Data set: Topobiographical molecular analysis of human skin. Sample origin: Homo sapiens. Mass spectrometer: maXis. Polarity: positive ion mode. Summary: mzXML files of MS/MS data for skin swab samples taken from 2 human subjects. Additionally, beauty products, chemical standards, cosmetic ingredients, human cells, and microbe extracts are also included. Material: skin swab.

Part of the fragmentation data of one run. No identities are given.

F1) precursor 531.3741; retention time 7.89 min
137.0605, 10; 151.0956, 9; 171.1366, 60; 190.0696, 9; 227.2007, 68;
305.1694, 10; 311.2954, 75; 312.2992, 19; 343.2234, 9; 461.2607, 9;
523.8671, 87; 524.3710, 32; 525.3219, 13; 525.3723, 14; 526.3689, 9;
527.3723, 9; 529.3842, 9; 531.3704, 100

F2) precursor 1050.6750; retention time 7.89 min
99.0461, 10; 113.1304, 6; 133.0817, 6; 171.1425, 9; 227.1981, 25;
228.2085, 8; 311.2941, 94; 312.2986, 36; 616.6312, 7; 745.0151, 8;
767.4193, 8; 1029.7010, 9; 1045.7089, 14; 1046.7235, 52; 1047.6229, 8;
1047.7233, 69; 1048.7305, 45; 1050.6606, 100

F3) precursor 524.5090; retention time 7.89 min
95.0844, 4; 106.0344, 4; 151.0956, 4; 171.1188, 4; 171.1398, 4;
199.1695, 28; 200.1684, 4; 201.1690, 4; 227.2021, 21; 228.1988, 7;
251.1582, 4; 267.2735, 4; 298.2971, 4; 311.2935, 20; 312.3007, 5;
347.1558, 4; 435.2210, 7; 524.5043, 100

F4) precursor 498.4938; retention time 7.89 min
103.0543, 14; 171.1405, 15; 172.1410, 14; 199.1703, 59; 227.2001, 100;
228.2058, 26; 232.9338, 14; 242.9896, 17; 252.9036, 18; 283.2627, 26;
313.8011, 19; 314.1076, 16; 442.7732, 17; 477.7160, 14; 479.3817, 17

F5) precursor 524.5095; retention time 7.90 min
99.1186, 2; 113.0563, 2; 133.0852, 4; 171.1393, 3; 199.1687, 20;
200.1736, 4; 227.2009, 14; 252.1262, 2; 269.8629, 2; 311.2947, 32;
312.3005, 5; 362.1815, 2; 384.2213, 2; 397.6886, 2; 407.7827, 2;
479.3987, 2; 522.8104, 2; 524.5034, 100

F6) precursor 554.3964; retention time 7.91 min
89.0538, 5; 117.0933, 5; 133.0860, 6; 171.1370, 15; 199.1815, 5;
227.2030, 6; 243.1257, 5; 252.1167, 5; 303.1407, 5; 311.2945, 100;
312.2982, 38; 404.2333, 7; 545.8758, 50; 546.3795, 24; 546.8864, 11;
548.3508, 17; 548.8575, 17; 554.3889, 93

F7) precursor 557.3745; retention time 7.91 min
171.1382, 9; 227.2032, 15; 265.1642, 7; 311.2939, 100; 312.2976, 28;
313.3047, 7; 435.2247, 8; 545.5425, 6; 545.8754, 16; 546.3820, 20;
548.3513, 35; 548.8641, 15; 549.2079, 8; 549.3677, 12; 554.3923, 43;
554.8890, 62; 555.3963, 46; 557.3669, 64

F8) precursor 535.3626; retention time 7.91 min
111.0443, 3; 133.0871, 4; 311.2944, 100; 312.2964, 30; 313.2989, 4;
508.1335, 2; 523.8613, 19; 524.3661, 19; 524.8666, 8; 525.3693, 3;
526.3409, 20; 526.8430, 27; 527.3360, 4; 527.8513, 5; 532.3782, 23;
532.8768, 25; 533.3810, 18; 535.3574, 46

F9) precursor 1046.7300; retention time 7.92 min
109.0650, 3; 131.0686, 3; 171.1376, 13; 172.1408, 5; 227.2014, 23;
228.2000, 5; 271.2298, 3; 311.2937, 100; 312.2981, 12; 313.3011, 4;
961.6198, 3; 963.6262, 3; 1029.6936, 3; 1030.6777, 4; 1031.8896, 3;
1044.1809, 3; 1044.7014, 3; 1046.7201, 57

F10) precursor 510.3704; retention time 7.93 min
133.0844, 9; 171.1392, 5; 195.1184, 5; 227.2014, 6; 233.0700, 4;
267.2674, 5; 293.6791, 4; 311.2946, 100; 312.2972, 20; 313.2997, 5;
379.1889, 4; 501.8504, 34; 502.3511, 20; 502.8547, 11; 504.3298, 32;
504.8280, 16; 505.3306, 10; 510.3640, 46

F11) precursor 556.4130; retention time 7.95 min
228.2130, 9; 279.1051, 10; 311.2932, 96; 312.2981, 21; 333.1833, 14;
391.0438, 8; 415.2195, 9; 481.2461, 9; 545.8687, 15; 547.8903, 26;
548.3937, 15; 550.3719, 26; 550.8756, 19; 553.3859, 10; 554.3906, 35;
554.8693, 10; 554.9047, 12; 556.4067, 100

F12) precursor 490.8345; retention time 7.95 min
133.0888, 13; 174.1447, 8; 227.1970, 8; 241.1365, 8; 247.1005, 9;
311.2964, 100; 312.2986, 17; 450.3898, 9; 460.3000, 9; 479.8320, 30;
480.3336, 9; 482.3133, 55; 482.4812, 9; 482.8163, 23; 483.3216, 13;
488.8519, 15; 489.2914, 8; 490.8292, 71

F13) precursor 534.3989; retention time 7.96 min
99.0493, 7; 123.1174, 6; 133.0849, 11; 171.1354, 6; 239.1555, 6;
295.6962, 7; 311.2941, 100; 312.3003, 16; 406.8197, 7; 524.0403, 6;
524.3714, 12; 525.8822, 25; 526.3875, 16; 526.8409, 7; 526.8809, 13;
528.3535, 6; 528.8649, 10; 534.3918, 78

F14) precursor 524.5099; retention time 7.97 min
95.0850, 1; 120.1093, 1; 125.1307, 1; 171.1379, 2; 177.1098, 1;
199.1693, 25; 224.7919, 1; 227.2004, 11; 228.2046, 4; 228.2299, 1;
272.2751, 1; 283.1700, 1; 309.2004, 1; 311.2952, 4; 312.2916, 1;
442.1367, 1; 507.4135, 1; 524.5029, 100

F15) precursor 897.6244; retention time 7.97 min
171.1373, 21; 172.1408, 6; 177.1124, 10; 199.1687, 7; 227.2014, 50;
229.2071, 6; 311.2950, 100; 312.3018, 28; 313.3049, 7; 437.2244, 5;
456.2479, 8; 459.2212, 5; 732.9563, 6; 852.7720, 6; 890.0780, 7;
890.6010, 7; 895.5834, 11; 897.6137, 24

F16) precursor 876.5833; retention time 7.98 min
164.9859, 1; 227.2003, 7; 255.2281, 1; 311.2895, 4; 312.2974, 3;
375.1752, 1; 569.3205, 1; 591.2963, 7; 592.2952, 2; 687.3766, 1;
756.7650, 1; 855.5833, 2; 872.6163, 6; 873.4232, 1; 873.5443, 2;
873.6159, 3; 874.5640, 2; 876.5730, 100

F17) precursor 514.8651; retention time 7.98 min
133.0869, 12; 171.1405, 9; 177.1060, 7; 221.1375, 9; 227.2020, 23;
280.8714, 7; 308.0199, 7; 308.9418, 7; 311.2935, 100; 312.3006, 25;
503.8625, 19; 504.3685, 33; 506.3423, 31; 506.8484, 30; 507.3491, 12;
507.8463, 8; 512.3773, 27; 512.8871, 42

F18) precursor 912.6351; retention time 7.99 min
133.0847, 4; 137.0626, 4; 155.0693, 3; 171.1378, 40; 172.1417, 7;
227.2001, 74; 228.2044, 16; 311.2950, 69; 312.2990, 11; 313.3018, 3;
347.2383, 3; 375.1945, 3; 717.3741, 3; 773.4711, 3; 897.6155, 10;
898.6072, 4; 909.5638, 3; 912.6248, 100

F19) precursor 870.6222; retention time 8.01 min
133.0862, 5; 171.1378, 36; 199.1683, 10; 227.2001, 75; 228.2034, 14;
229.2083, 3; 311.2945, 100; 312.2971, 24; 313.3053, 4; 591.2854, 3;
673.3742, 4; 788.5261, 4; 853.5783, 14; 854.5892, 7; 866.5238, 3;
868.5148, 4; 868.5985, 56; 870.6143, 78

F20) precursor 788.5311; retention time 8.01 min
99.0434, 3; 177.1141, 3; 184.8947, 2; 227.2038, 5; 285.1763, 2;
311.2925, 4; 312.2997, 3; 463.8687, 3; 503.2391, 6; 504.2492, 6;
564.3463, 2; 700.0494, 3; 755.5740, 3; 768.5459, 2; 784.5662, 4;
786.1307, 3; 786.5015, 3; 788.5234, 100

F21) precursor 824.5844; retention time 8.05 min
97.0649, 6; 133.0863, 5; 171.1381, 60; 172.1405, 7; 199.1734, 20;
227.2007, 74; 228.2045, 12; 239.1003, 6; 256.2311, 6; 311.2935, 23;
649.4073, 6; 670.4540, 5; 685.4213, 9; 743.5027, 10; 744.4993, 6;
816.5320, 6; 821.2029, 6; 824.5746, 100

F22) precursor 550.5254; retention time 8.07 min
323.2946, 74; 425.9221, 85; 426.9487, 81; 472.2221, 67; 491.3770, 85;
505.6604, 78; 548.6661, 52; 548.7524, 100

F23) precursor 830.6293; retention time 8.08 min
399.7332, 19; 443.7998, 22; 503.8307, 15; 513.3540, 15; 517.4860, 18;
654.2800, 16; 814.3759, 79; 815.3835, 100; 816.3018, 25; 816.3823, 17;
818.4001, 19; 824.8426, 36; 825.3492, 39; 825.8405, 43; 827.3230, 25;
827.3386, 56; 827.8314, 36; 828.3846, 69

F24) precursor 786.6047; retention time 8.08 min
216.0533, 16; 312.1045, 14; 443.7979, 16; 465.8047, 13; 526.3516, 15;
585.8925, 14; 704.1884, 13; 750.1941, 13; 767.2773, 21; 770.3065, 100;
771.3121, 38; 772.3051, 18; 777.7261, 13; 778.6250, 13; 781.2883, 26;
782.0033, 13; 783.3112, 13; 784.3161, 18

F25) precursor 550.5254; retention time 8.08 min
313.1526, 100; 509.8941, 68; 510.9682, 79; 537.9466, 82; 541.3104, 71

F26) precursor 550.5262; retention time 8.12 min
97.0981, 4; 109.1066, 4; 120.0984, 4; 183.1792, 4; 190.9008, 4;
227.2014, 81; 228.2062, 13; 311.2931, 3; 369.7959, 4; 389.2570, 4;
402.1294, 4; 488.8033, 4; 526.4871, 4; 547.8667, 4; 550.5204, 100

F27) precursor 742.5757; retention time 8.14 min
177.1092, 12; 199.1716, 18; 227.1997, 81; 228.2039, 17; 256.2403, 12;
283.2623, 13; 311.2935, 100; 311.3306, 16; 312.2954, 39; 313.2963, 13;
370.2280, 13; 385.2233, 12; 616.9415, 15; 725.5447, 34; 736.0099, 12;
739.5367, 36; 740.5419, 23; 742.5668, 87

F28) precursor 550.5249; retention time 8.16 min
95.0851, 4; 97.1041, 3; 106.9659, 2; 109.1067, 3; 123.1197, 2;
199.1691, 2; 217.1031, 3; 226.9616, 3; 227.2003, 58; 227.2402, 3;
228.2009, 8; 229.2067, 2; 363.1815, 2; 378.2978, 3; 485.3551, 2;
527.9896, 2; 537.0276, 2; 550.5203, 100

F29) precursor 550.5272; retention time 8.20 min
95.0895, 3; 123.1173, 3; 133.0909, 2; 177.1089, 3; 183.1794, 4;
227.2008, 47; 228.2072, 11; 229.2039, 2; 249.9277, 2; 255.2395, 2;
298.7092, 3; 311.2863, 3; 337.0961, 2; 399.2724, 2; 447.9463, 3;
537.0044, 3; 537.9862, 2; 550.5207, 100

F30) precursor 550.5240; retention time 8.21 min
102.0918, 2; 107.9654, 3; 133.0864, 2; 181.1989, 3; 183.1720, 3;
199.0539, 3; 221.1288, 3; 227.2011, 53; 228.2049, 13; 229.2103, 3;
311.2951, 4; 324.3230, 4; 360.2810, 3; 378.1892, 4; 415.2440, 3;
508.4116, 4; 546.3650, 3; 550.5198, 100

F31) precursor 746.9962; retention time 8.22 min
95.0489, 4; 111.0423, 5; 133.0850, 10; 177.1117, 4; 199.0974, 4;
199.1739, 8; 227.1999, 100; 228.2050, 17; 229.2034, 4; 243.1214, 5;
255.2309, 13; 377.2920, 4; 736.0020, 7; 736.5002, 5; 736.9925, 4;
744.5125, 55; 745.0132, 47; 746.9877, 31

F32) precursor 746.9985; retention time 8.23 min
109.0996, 2; 131.0715, 3; 133.0851, 5; 183.1699, 3; 195.1204, 2;
199.1688, 3; 227.2006, 100; 228.2035, 13; 229.2059, 2; 255.2318, 6;
256.2340, 2; 463.2596, 2; 735.9975, 4; 736.4988, 4; 738.4672, 2;
744.5125, 42; 745.0120, 32; 746.9885, 45

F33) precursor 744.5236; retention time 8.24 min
133.0867, 8; 155.0741, 3; 177.1119, 5; 183.1730, 4; 227.2019, 100;
228.2032, 15; 243.1209, 5; 255.2318, 10; 287.1474, 3; 331.1716, 3;
437.2354, 4; 735.9967, 4; 736.4943, 7; 737.0005, 3; 738.4671, 4;
738.9720, 5; 739.4783, 4; 741.4729, 4

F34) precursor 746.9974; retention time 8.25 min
133.0869, 4; 171.1383, 3; 183.1758, 4; 199.1665, 2; 221.1109, 2;
227.2011, 100; 228.2036, 16; 255.2330, 7; 437.2375, 2; 735.9938, 6;
736.4942, 5; 736.9928, 2; 738.4780, 4; 738.9855, 2; 743.4902, 2;
744.5095, 50; 745.0121, 31; 746.9887, 69

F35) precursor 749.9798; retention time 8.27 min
183.1782, 4; 199.1661, 4; 227.2013, 84; 228.2046, 18; 239.1493, 4;
255.2319, 8; 256.2372, 6; 283.2646, 4; 705.4514, 6; 738.4760, 5;
738.9716, 9; 739.4809, 5; 739.9805, 5; 746.0172, 5; 746.4492, 4;
746.9866, 100; 747.4897, 73; 747.9893, 35

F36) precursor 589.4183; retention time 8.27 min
109.0983, 5; 111.0443, 5; 133.0877, 8; 165.9194, 4; 199.1699, 60;
200.1727, 8; 227.2013, 60; 228.2051, 6; 255.2363, 5; 309.7393, 4;
349.2344, 5; 529.3343, 5; 530.3430, 4; 547.3411, 4; 554.8553, 5;
580.7101, 5; 580.9210, 12; 589.4108, 100

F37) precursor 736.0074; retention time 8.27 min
123.0710, 6; 133.0859, 13; 165.1674, 6; 217.1087, 8; 227.2014, 100;
228.2031, 24; 255.2279, 13; 283.2586, 6; 292.2941, 6; 350.2941, 6;
705.4398, 17; 732.9661, 34; 733.4654, 10; 733.9612, 8; 734.0552, 7;
734.4254, 8; 734.4979, 6; 735.9995, 49

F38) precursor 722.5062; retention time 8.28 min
111.0434, 5; 177.1131, 6; 183.1734, 5; 199.1700, 7; 227.2002, 100;
228.2047, 20; 255.2316, 7; 375.2029, 4; 393.2138, 4; 481.2594, 4;
713.9916, 14; 714.4863, 10; 714.9898, 5; 715.4775, 4; 716.4680, 8;
719.1359, 4; 719.4638, 4; 722.4976, 96

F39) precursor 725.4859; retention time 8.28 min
109.1017, 4; 133.0865, 10; 183.1730, 5; 199.1679, 8; 227.2002, 100;
228.2036, 13; 229.2084, 4; 255.2304, 5; 713.9833, 5; 714.4860, 4;
714.9812, 5; 716.4633, 11; 716.9647, 5; 717.4549, 8; 722.4983, 44;
722.9998, 56; 723.5014, 17; 725.4760, 50

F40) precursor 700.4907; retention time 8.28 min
95.0842, 9; 109.1025, 10; 199.0960, 6; 199.1651, 7; 227.1996, 100;
228.2048, 21; 229.2084, 11; 255.2274, 6; 604.3649, 6; 620.4035, 7;
691.9664, 23; 692.4714, 17; 692.9760, 14; 694.4481, 9; 695.4610, 6;
697.4585, 8; 698.4415, 6; 700.4837, 50

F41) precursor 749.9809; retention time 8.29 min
183.1733, 5; 227.2009, 92; 228.2054, 18; 255.2305, 10; 261.1361, 7;
283.2619, 8; 331.1796, 7; 375.2103, 5; 531.3466, 6; 705.4351, 12;
738.4734, 11; 738.9745, 7; 739.4833, 5; 746.0522, 5; 746.5150, 6;
746.9880, 88; 747.4885, 100; 747.9920, 37

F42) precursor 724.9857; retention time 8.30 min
109.1027, 3; 177.1136, 4; 199.1684, 7; 227.2020, 85; 228.2029, 20;
243.1236, 3; 255.2321, 7; 331.1781, 4; 443.3038, 3; 683.9247, 4;
713.9824, 12; 714.4874, 9; 714.9887, 6; 715.4986, 4; 716.4621, 10;
717.4579, 5; 722.4995, 100; 722.9966, 82

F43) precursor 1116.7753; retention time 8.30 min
156.1494, 6; 199.1696, 74; 200.1747, 10; 227.2005, 100; 228.2030, 21;
229.2023, 6; 255.2285, 12; 353.1655, 5; 361.0665, 6; 506.7097, 5;
523.1900, 5; 752.4298, 5; 753.2426, 5; 907.8677, 5; 974.3870, 5;
1025.4950, 6; 1071.1901, 5; 1116.7637, 86

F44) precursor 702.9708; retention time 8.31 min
109.1007, 5; 133.0854, 6; 183.1707, 5; 199.1667, 8; 200.1754, 5;
227.2002, 100; 228.2064, 18; 255.2309, 11; 691.9695, 15; 692.4651, 18;
694.4543, 7; 695.4555, 7; 695.9568, 5; 699.9756, 5; 700.4850, 72;
700.9850, 67; 701.1274, 5; 702.9626, 99

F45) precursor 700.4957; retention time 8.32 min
133.0841, 6; 155.0727, 6; 171.1342, 7; 177.1142, 12; 199.1707, 10;
227.2012, 93; 228.2048, 31; 255.2317, 15; 287.1505, 7; 691.9710, 15;
692.4715, 12; 693.4790, 9; 694.4293, 8; 694.9535, 8; 695.4534, 7;
697.5424, 5; 698.6665, 5; 700.4865, 100

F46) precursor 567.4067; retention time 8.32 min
113.0584, 7; 133.0854, 6; 141.1143, 8; 171.1335, 11; 199.1669, 25;
215.0950, 8; 227.2047, 14; 228.2020, 6; 229.2073, 8; 255.2316, 48;
256.2339, 16; 362.8932, 8; 386.7507, 7; 429.2603, 7; 558.9147, 7;
559.8918, 8; 563.6568, 7; 567.3990, 100

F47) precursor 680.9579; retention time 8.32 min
125.0174, 6; 227.2011, 100; 228.2025, 21; 255.2346, 6; 256.2468, 8;
267.1265, 5; 283.2691, 6; 313.1673, 5; 355.2156, 6; 377.1923, 5;
661.4034, 5; 669.9526, 9; 670.4658, 21; 672.9362, 14; 677.4213, 6;
678.4682, 48; 678.9692, 46; 680.9493, 67

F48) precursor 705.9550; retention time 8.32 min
133.0839, 13; 199.1675, 9; 227.2004, 88; 228.2047, 20; 255.2318, 7;
256.2353, 10; 283.2645, 7; 638.5697, 6; 694.4511, 19; 694.9412, 9;
695.4467, 9; 702.4372, 8; 702.8253, 9; 702.9618, 100; 703.1277, 7;
703.4615, 82; 703.9681, 45; 704.1179, 8

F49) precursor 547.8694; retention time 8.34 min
117.0933, 7; 183.1684, 7; 199.1686, 44; 200.1730, 6; 227.2021, 100;
228.2035, 17; 255.2308, 13; 370.7904, 6; 387.2472, 10; 412.2792, 7;
528.1349, 6; 536.8681, 6; 537.4323, 6; 539.4067, 7; 540.3414, 6;
545.3851, 35; 545.4725, 7; 545.8838, 29

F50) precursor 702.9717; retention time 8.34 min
183.1745, 5; 199.1674, 6; 227.2004, 100; 228.2044, 15; 255.2330, 19;
283.2626, 11; 287.1518, 5; 661.4183, 6; 691.9718, 16; 692.4677, 8;
692.9745, 9; 692.9834, 6; 693.4756, 7; 694.4528, 15; 694.9483, 6;
700.4824, 56; 700.9878, 49; 702.9612, 76

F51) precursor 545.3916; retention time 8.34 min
102.0656, 11; 199.1692, 51; 200.1692, 11; 227.2018, 100; 228.1999, 7;
229.1529, 8; 255.2309, 7; 267.2953, 8; 306.8905, 8; 335.1675, 7;
365.2278, 8; 372.8030, 8; 436.2205, 7; 522.3801, 10; 529.3784, 7;
539.3463, 9; 543.3877, 15; 545.3854, 54

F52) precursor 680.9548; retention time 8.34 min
133.0873, 11; 199.1682, 10; 227.2001, 100; 228.2048, 26; 255.2297, 9;
283.2555, 8; 287.1475, 11; 290.2446, 7; 400.2696, 8; 664.4207, 7;
669.9551, 29; 670.4633, 16; 672.4351, 11; 672.9418, 16; 677.0069, 10;
678.4711, 72; 678.9741, 43; 680.9489, 83

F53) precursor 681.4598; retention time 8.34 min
133.0829, 9; 227.2006, 100; 228.2014, 15; 255.2317, 14; 283.2588, 9;
337.1066, 8; 366.1421, 10; 669.9276, 8; 669.9646, 11; 670.4621, 9;
670.9564, 9; 671.4669, 9; 672.4461, 15; 672.7150, 8; 678.4735, 46;
678.9706, 68; 679.4700, 23; 681.4503, 64

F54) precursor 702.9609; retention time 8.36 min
95.0482, 8; 133.0866, 22; 171.1355, 12; 199.1682, 11; 227.2000, 100;
228.2054, 12; 255.2318, 12; 283.2649, 7; 481.2503, 7; 674.6146, 7;
691.9669, 7; 692.4719, 15; 694.4567, 10; 696.7963, 10; 698.7772, 9;
700.4819, 50; 700.9875, 43; 702.9675, 60

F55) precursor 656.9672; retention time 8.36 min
110.1057, 8; 154.0004, 8; 171.1329, 11; 183.1725, 13; 199.1734, 9;
227.1998, 100; 228.2063, 10; 255.2276, 17; 287.1641, 9; 313.1604, 8;
331.1833, 9; 390.7217, 8; 484.2867, 8; 631.3909, 8; 639.9473, 10;
647.9404, 10; 650.4120, 8; 654.5038, 10

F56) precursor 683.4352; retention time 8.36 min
133.0862, 14; 171.1368, 15; 227.2011, 41; 228.2071, 14; 255.2314, 11;
283.2625, 9; 311.2879, 10; 355.8193, 9; 528.3320, 9; 539.3288, 9;
581.3622, 9; 671.9527, 9; 672.9333, 12; 673.4308, 9; 680.6699, 9;
680.9509, 72; 681.4527, 43; 683.4299, 100

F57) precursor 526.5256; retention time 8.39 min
171.1376, 20; 177.1115, 8; 197.2321, 5; 199.1353, 5; 199.1693, 8;
227.2012, 40; 228.2061, 8; 255.2330, 19; 256.2372, 6; 265.1772, 5;
273.1258, 5; 282.3196, 5; 323.1925, 5; 359.2138, 6; 479.3857, 6;
524.4108, 5; 524.5023, 10; 526.5193, 100

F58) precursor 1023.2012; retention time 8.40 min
133.0866, 15; 171.1381, 18; 172.1748, 8; 184.1870, 9; 191.0987, 8;
197.1539, 8; 199.1653, 8; 221.1347, 12; 227.2010, 69; 228.2022, 11;
255.1002, 8; 255.2319, 100; 256.2347, 15; 315.2466, 13; 375.1872, 9;
387.3101, 8; 419.2341, 10; 1023.1965, 58

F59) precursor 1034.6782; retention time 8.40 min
199.1694, 11; 227.2005, 51; 243.1227, 7; 255.2340, 13; 257.2370, 9;
287.1505, 7; 373.1796, 7; 656.9728, 14; 787.9210, 8; 955.6269, 8;
989.2189, 7; 1028.7886, 7; 1029.7133, 11; 1030.7118, 26; 1031.6375, 10;
1031.7068, 10; 1032.7415, 23; 1034.6672, 100

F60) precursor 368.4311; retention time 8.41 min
120.1050, 81; 133.1046, 85; 366.1395, 100

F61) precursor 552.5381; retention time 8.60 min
95.0870, 1; 102.0917, 1; 109.1010, 1; 120.1019, 1; 133.0840, 1;
227.2014, 58; 228.2048, 10; 229.2111, 1; 255.2300, 2; 256.2365, 1;
283.1812, 1; 535.4550, 2; 536.4676, 2; 550.5049, 1; 552.5356, 100

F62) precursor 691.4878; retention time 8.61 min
111.0465, 6; 133.0907, 6; 199.1692, 40; 226.9585, 6; 227.2003, 100;
228.2023, 32; 229.2054, 11; 255.2309, 16; 288.1656, 5; 368.8716, 5;
447.3111, 6; 520.3152, 7; 552.5381, 8; 609.3754, 6; 617.4014, 6;
643.3467, 7; 689.4532, 7; 691.4789, 84

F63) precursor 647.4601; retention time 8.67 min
107.9653, 3; 129.0574, 4; 133.0857, 5; 155.0735, 3; 183.1706, 3;
199.0958, 5; 199.1688, 9; 219.1228, 3; 227.2003, 100; 228.2026, 12;
229.2076, 4; 255.2308, 23; 256.2348, 5; 261.1487, 3; 569.6100, 4;
639.4167, 3; 639.7985, 4; 647.4524, 83

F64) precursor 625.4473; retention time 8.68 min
109.1010, 2; 111.0437, 1; 129.0563, 2; 133.0860, 2; 134.0928, 1;
177.1132, 1; 183.1740, 4; 184.1818, 1; 199.1696, 3; 201.1633, 1;
227.2009, 100; 228.2059, 13; 229.2048, 4; 255.2311, 3; 287.1462, 1;
443.3046, 1; 616.9294, 4; 625.4427, 87

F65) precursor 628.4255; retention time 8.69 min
111.0455, 2; 133.0857, 2; 175.0880, 1; 177.1108, 2; 183.1781, 2;
199.1697, 4; 227.2006, 100; 228.2035, 16; 229.2054, 2; 255.2332, 3;
384.7635, 1; 503.2473, 2; 616.9242, 1; 625.4398, 45; 625.9426, 46;
626.0571, 1; 626.4418, 31; 628.4214, 27

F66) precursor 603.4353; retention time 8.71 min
99.0452, 2; 100.0532, 1; 109.1005, 2; 133.0860, 2; 171.1409, 2;
183.1739, 1; 227.2008, 100; 228.2040, 17; 229.2083, 6; 255.2332, 4;
363.2574, 1; 529.3329, 1; 540.7709, 1; 568.6863, 1; 595.4292, 2;
595.9075, 2; 597.3914, 1; 603.4291, 75

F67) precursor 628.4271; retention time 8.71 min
99.0455, 7; 109.1026, 5; 122.0654, 6; 155.0831, 5; 172.1437, 5;
199.1676, 27; 217.1032, 5; 227.2011, 100; 228.2008, 49; 255.2341, 12;
575.6819, 5; 619.8844, 6; 624.3672, 5; 624.7399, 5; 625.4399, 60;
625.9373, 73; 626.4445, 19; 628.4226, 37

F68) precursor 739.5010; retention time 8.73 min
95.0851, 10; 113.0649, 7; 133.0843, 8; 177.1127, 7; 211.2032, 8;
227.2014, 86; 228.2043, 19; 255.2315, 100; 256.2359, 19; 283.2637, 7;
727.9975, 11; 728.4960, 9; 729.0043, 22; 730.4759, 11; 736.5118, 99;
736.6699, 8; 737.0146, 81; 737.5161, 36

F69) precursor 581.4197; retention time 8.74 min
95.0832, 3; 109.1025, 4; 133.0865, 4; 227.2011, 100; 228.2047, 17;
229.2049, 7; 253.2193, 3; 255.2305, 13; 393.2251, 2; 428.5275, 2;
481.8179, 2; 487.3238, 2; 572.8935, 5; 573.9044, 5; 575.3923, 3;
578.5507, 11; 579.5474, 10; 581.4156, 78

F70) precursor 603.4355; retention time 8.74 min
111.1177, 9; 155.0705, 8; 177.1062, 11; 199.1723, 53; 200.1734, 13;
227.2004, 100; 228.2050, 33; 229.2019, 12; 255.2332, 44; 257.2408, 8;
283.2625, 9; 299.2694, 9; 347.1594, 8; 451.3188, 9; 594.9056, 8;
595.4322, 8; 599.8914, 8; 601.7578, 9

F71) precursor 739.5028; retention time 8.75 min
109.1004, 9; 111.0443, 21; 133.0842, 11; 199.1705, 13; 227.2013, 82;
228.2031, 16; 255.2319, 94; 256.2350, 20; 257.2345, 14; 311.2932, 8;
728.0032, 16; 728.5075, 10; 730.4686, 15; 730.9731, 8; 736.5117, 65;
737.0170, 82; 737.5193, 38; 739.4946, 100

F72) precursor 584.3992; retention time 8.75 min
133.0867, 3; 155.0722, 2; 183.1762, 3; 227.2013, 100; 228.2038, 19;
229.2045, 3; 255.2318, 3; 271.2216, 2; 321.7039, 2; 384.7601, 2;
572.8967, 3; 573.3566, 2; 575.3713, 2; 581.4124, 28; 581.9153, 56;
582.4174, 15; 582.5592, 2; 584.3929, 42

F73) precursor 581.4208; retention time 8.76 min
95.0837, 2; 99.0453, 1; 131.0686, 1; 133.0874, 2; 155.0740, 2;
199.1680, 7; 227.2007, 100; 228.2037, 12; 253.2176, 3; 255.2318, 11;
256.2325, 4; 303.1430, 2; 436.2122, 1; 572.9012, 3; 575.8810, 2;
578.5504, 10; 579.5499, 8; 581.4140, 64

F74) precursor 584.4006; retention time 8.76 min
199.1687, 12; 200.1707, 2; 227.2008, 100; 228.2033, 27; 229.2097, 4;
230.2155, 2; 255.2307, 9; 256.2361, 3; 347.1678, 2; 428.7864, 2;
572.9045, 2; 573.4124, 2; 575.8692, 2; 581.4136, 43; 581.9169, 36;
582.4135, 18; 582.5434, 2; 584.3945, 52
